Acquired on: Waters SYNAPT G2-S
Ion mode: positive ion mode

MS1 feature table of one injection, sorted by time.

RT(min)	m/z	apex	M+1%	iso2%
8.51	374.3426	1.4e3	-	-
8.51	647.5458	8.6e2	-	-
8.57	133.0640	2.1e3	-	-
8.57	342.3021	1.9e3	-	-
8.57	471.3432	1.9e3	-	-
8.57	243.2116	1.7e3	-	-
8.57	155.1436	1.4e3	-	-
8.57	629.5348	1.3e3	-	-
8.57	544.3372	1.3e3	-	-
8.57	311.2402	1.2e3	-	-
8.57	421.2713	1.0e3	-	-
8.66	402.3371	2.2e3	-	-
8.66	219.2112	1.9e3	-	-
8.66	624.4675	1.9e3	-	-
8.66	381.2611	1.6e3	-	-
8.66	390.2409	1.4e3	-	-
8.66	427.2807	1.3e3	-	-
8.66	670.5612	1.2e3	-	-
8.72	237.2219	2.5e3	-	-
8.72	217.1053	1.8e3	-	-
8.72	256.2356	1.6e3	-	-
8.72	481.3130	1.6e3	-	-
8.72	223.2063	1.4e3	-	-
8.72	661.5631	1.4e3	-	-
8.72	463.3789	1.0e3	-	-
8.72	303.2508	9.6e2	-	-
8.80	429.2978	2.2e3	-	-
8.80	476.3943	1.9e3	-	-
8.80	643.5498	1.6e3	-	-
8.80	143.9594	1.4e3	-	-
8.80	127.1119	1.2e3	-	-
8.80	708.4897	1.0e3	-	-
8.80	495.2956	9.8e2	-	-
8.80	143.9812	9.0e2	-	-
8.86	581.3664	2.4e3	-	-
8.86	417.3212	1.9e3	-	-
8.86	512.3800	1.9e3	-	-
8.86	165.9914	1.8e3	-	-
8.86	523.4013	1.4e3	-	-
8.86	347.1718	1.1e3	-	-
8.92	117.9599	2.2e3	-	-
8.92	320.2582	1.9e3	-	-
8.92	169.1589	1.2e3	-	-
8.92	293.2477	1.2e3	-	-
9.01	341.3049	2.1e3	-	-
9.01	126.9603	2.0e3	-	-
9.01	518.4402	1.8e3	-	-
9.01	501.3396	1.3e3	-	-
9.07	413.3025	2.3e3	-	-
9.07	111.1170	1.7e3	-	-
9.07	429.3566	1.7e3	-	-
9.07	358.3121	1.4e3	-	-
9.07	403.2818	1.4e3	-	-
9.07	301.2161	1.3e3	-	-
9.07	506.3590	1.1e3	-	-
9.15	383.2927	2.3e3	-	-
9.15	552.3942	1.5e3	-	-
9.15	599.4265	1.5e3	-	-
9.15	335.2568	1.3e3	-	-
9.15	817.3969	1.2e3	-	-
9.21	366.2394	2.2e3	-	-
9.21	361.2731	1.8e3	-	-
9.21	373.2721	1.5e3	-	-
9.21	505.3121	1.2e3	-	-
9.30	409.2551	2.5e3	-	-
9.30	304.2634	2.3e3	-	-
9.30	812.4421	2.2e3	-	-
9.30	489.3574	2.2e3	-	-
9.30	344.2569	1.9e3	-	-
9.30	213.8896	1.9e3	-	-
9.30	527.4058	1.9e3	-	-
9.30	245.8803	1.8e3	-	-
9.30	679.4423	1.4e3	-	-
9.30	253.2531	1.3e3	-	-
9.36	675.4435	2.3e3	-	-
9.36	321.2197	2.3e3	-	-
9.36	622.4023	1.8e3	-	-
9.36	421.2926	1.6e3	-	-
9.36	515.4570	1.6e3	-	-
9.36	309.2784	1.5e3	-	-
9.42	746.5613	2.5e3	-	-
9.42	497.3093	2.5e3	-	-
9.42	537.3752	2.0e3	-	-
9.42	539.4106	1.6e3	-	-
9.42	623.4360	1.6e3	-	-
9.50	717.4899	2.5e3	-	-
9.50	335.2950	2.0e3	-	-
9.57	391.2819	2.4e3	-	-
9.57	657.4336	2.4e3	-	-
9.57	311.2951	2.2e3	-	-
9.57	306.2794	1.8e3	-	-
9.65	405.2980	2.4e3	-	-
9.65	415.3196	2.1e3	-	-
9.65	629.4369	1.9e3	-	-
9.65	461.3237	1.8e3	-	-
9.65	433.3288	1.8e3	-	-
9.65	319.2617	1.8e3	-	-
9.65	631.4537	1.6e3	-	-
9.65	633.3975	1.4e3	-	-
9.65	581.4538	1.4e3	-	-
